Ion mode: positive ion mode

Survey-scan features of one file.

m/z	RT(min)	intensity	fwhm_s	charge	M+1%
265.973	17.35	3.1e1	7	-	-
545.496	17.35	1.7e1	3	-	-
170.099	17.35	9.1e0	6	-	-
621.623	17.36	3.8e1	5	-	-
738.717	17.36	1.8e1	3	-	-
326.886	17.36	1.2e1	4	-	-
464.420	17.36	1.1e1	5	-	-
617.572	17.37	3.8e1	5	-	-
512.533	17.37	3.4e1	3	-	-
520.493	17.37	2.6e1	10	-	-
558.522	17.37	2.0e1	4	-	-
715.189	17.37	6.1e0	4	-	-
644.620	17.38	4.4e1	10	-	-
577.553	17.38	4.1e1	3	-	-
611.642	17.38	4.1e1	6	-	-
146.990	17.38	4.0e1	8	-	-
616.586	17.39	4.4e1	4	1	64
574.535	17.39	3.8e1	6	-	-
524.530	17.39	4.2e1	13	-	-
551.533	17.39	3.8e1	7	-	-
559.519	17.39	2.4e1	3	-	-
586.542	17.39	2.3e1	3	-	-
687.657	17.39	1.8e1	4	-	-
522.506	17.40	3.6e1	6	-	-
642.619	17.40	3.1e1	5	-	-
689.689	17.40	2.7e1	4	-	-
738.733	17.40	1.6e1	5	-	-
588.551	17.41	4.1e1	3	-	-
658.628	17.41	4.0e1	5	-	-
535.505	17.41	2.3e1	5	-	-
215.131	17.41	1.8e1	5	-	-
406.344	17.41	1.6e1	5	-	-
449.392	17.41	1.3e1	8	-	-
765.559	17.41	6.1e0	3	-	-
561.519	17.42	3.1e1	5	-	-
599.542	17.42	2.7e1	6	-	-
659.641	17.43	2.8e1	10	-	-
670.631	17.43	2.5e1	3	-	-
511.516	17.43	2.3e1	4	-	-
103.959	17.43	2.0e1	5	-	-
625.653	17.43	2.0e1	6	-	-
589.561	17.44	3.8e1	8	-	-
567.574	17.44	3.4e1	3	-	-
534.512	17.44	2.9e1	9	-	-
518.489	17.44	2.2e1	5	-	-
545.500	17.44	1.8e1	4	-	-
646.633	17.45	4.3e1	9	-	-
614.562	17.45	3.7e1	5	-	-
645.619	17.45	3.3e1	2	-	-
686.651	17.45	3.1e1	13	-	-
549.526	17.45	2.7e1	9	-	-
615.560	17.45	2.7e1	6	-	-
667.721	17.45	1.6e1	4	-	-
149.938	17.45	8.1e0	3	-	-
623.635	17.45	3.8e1	7	-	-
563.536	17.45	3.2e1	7	-	-
520.497	17.45	2.8e1	3	-	-
720.733	17.45	2.2e1	4	-	-
498.517	17.45	1.9e1	7	-	-
663.475	17.45	1.4e1	4	-	-
456.459	17.45	1.1e1	3	-	-
579.581	17.46	4.4e1	3	-	-
588.557	17.46	3.2e1	6	-	-
718.709	17.46	2.8e1	6	-	-
647.628	17.46	2.8e1	3	-	-
575.557	17.46	2.7e1	6	-	-
510.498	17.46	2.7e1	4	-	-
731.727	17.46	1.7e1	9	-	-
640.604	17.47	2.6e1	2	-	-
555.582	17.47	2.2e1	13	-	-
487.381	17.47	2.2e1	4	-	-
527.560	17.47	1.7e1	3	-	-
748.766	17.47	1.6e1	7	-	-
555.592	17.48	1.8e1	4	-	-
391.302	17.48	1.6e1	4	-	-
577.555	17.49	4.2e1	8	-	-
593.592	17.49	4.0e1	7	-	-
574.546	17.49	3.8e1	4	-	-
548.520	17.49	3.7e1	6	-	-
657.599	17.49	2.6e1	5	-	-
602.576	17.50	4.1e1	3	-	-
730.706	17.50	2.1e1	6	-	-
639.563	17.50	1.4e1	3	-	-
543.482	17.50	1.3e1	11	-	-
515.449	17.50	9.1e0	8	-	-
600.564	17.50	3.5e1	5	-	-
484.495	17.50	2.2e1	6	-	-
655.613	17.50	1.8e1	5	-	-
727.679	17.50	1.1e1	3	-	-
619.614	17.51	4.1e1	3	-	-
665.684	17.51	2.1e1	5	-	-
506.483	17.51	2.0e1	5	-	-
768.757	17.51	1.6e1	5	-	-
500.527	17.51	1.3e1	10	-	-
560.521	17.52	2.9e1	9	-	-
573.526	17.52	2.8e1	3	-	-
635.645	17.52	2.6e1	5	-	-
597.619	17.52	2.6e1	6	-	-
339.357	17.52	2.4e1	3	-	-
554.572	17.53	4.3e1	10	-	-
